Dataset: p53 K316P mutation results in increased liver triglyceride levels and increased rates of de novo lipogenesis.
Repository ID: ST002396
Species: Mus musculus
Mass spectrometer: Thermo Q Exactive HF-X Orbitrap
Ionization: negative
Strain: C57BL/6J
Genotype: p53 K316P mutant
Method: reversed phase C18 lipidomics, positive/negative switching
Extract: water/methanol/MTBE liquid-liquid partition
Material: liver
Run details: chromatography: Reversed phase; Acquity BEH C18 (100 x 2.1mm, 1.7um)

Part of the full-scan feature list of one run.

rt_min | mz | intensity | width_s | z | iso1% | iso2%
14.78 | 495.0077 | 1.3e5 | 73 | - | - | -
14.78 | 345.0156 | 1.2e5 | 7 | - | - | -
14.78 | 353.0037 | 1.1e5 | 16 | - | - | -
14.78 | 342.9809 | 8.7e4 | 8 | - | - | -
14.78 | 369.0160 | 7.0e4 | 15 | - | - | -
14.80 | 855.5971 | 1.8e5 | 22 | - | - | -
14.80 | 744.5553 | 1.4e5 | 32 | - | - | -
14.80 | 523.0011 | 1.3e5 | 42 | - | - | -
14.80 | 344.9974 | 1.2e5 | 35 | - | - | -
14.80 | 1725.2570 | 1.1e5 | 8 | - | - | -
14.80 | 831.6603 | 1.1e5 | 12 | - | - | -
14.80 | 367.0006 | 9.9e4 | 8 | - | - | -
14.82 | 964.1374 | 1.7e5 | 56 | - | - | -
14.82 | 377.0862 | 1.5e5 | 12 | - | - | -
14.82 | 432.9921 | 1.4e5 | 99 | - | - | -
14.82 | 485.0047 | 1.4e5 | 26 | - | - | -
14.82 | 385.0103 | 1.3e5 | 49 | - | - | -
14.82 | 500.9981 | 1.3e5 | 47 | - | - | -
14.82 | 376.9853 | 1.3e5 | 59 | - | - | -
14.82 | 515.0331 | 1.3e5 | 11 | - | - | -
14.82 | 469.0106 | 1.3e5 | 57 | - | - | -
14.82 | 1421.9509 | 1.3e5 | 8 | - | - | -
14.82 | 355.0003 | 1.1e5 | 23 | - | - | -
14.82 | 491.0139 | 9.9e4 | 16 | - | - | -
14.82 | 398.2314 | 9.1e4 | 11 | - | - | -
14.82 | 404.9790 | 6.8e4 | 10 | - | - | -
14.85 | 862.5825 | 3.2e5 | 10 | - | - | -
14.85 | 1765.9481 | 2.2e5 | 91 | - | - | -
14.85 | 862.5256 | 1.6e5 | 12 | - | - | -
14.85 | 605.6255 | 1.3e5 | 23 | - | - | -
14.85 | 890.1014 | 1.3e5 | 7 | - | - | -
14.85 | 400.9855 | 1.2e5 | 65 | - | - | -
14.85 | 447.0268 | 1.2e5 | 77 | - | - | -
14.85 | 429.0167 | 1.2e5 | 26 | - | - | -
14.85 | 547.0590 | 1.1e5 | 9 | - | - | -
14.85 | 1012.0432 | 1.1e5 | 5 | - | - | -
14.85 | 284.9969 | 1.0e5 | 16 | - | - | -
14.85 | 244.9846 | 9.6e4 | 16 | - | - | -
14.85 | 404.9973 | 9.3e4 | 15 | - | - | -
14.85 | 434.9885 | 8.7e4 | 23 | - | - | -
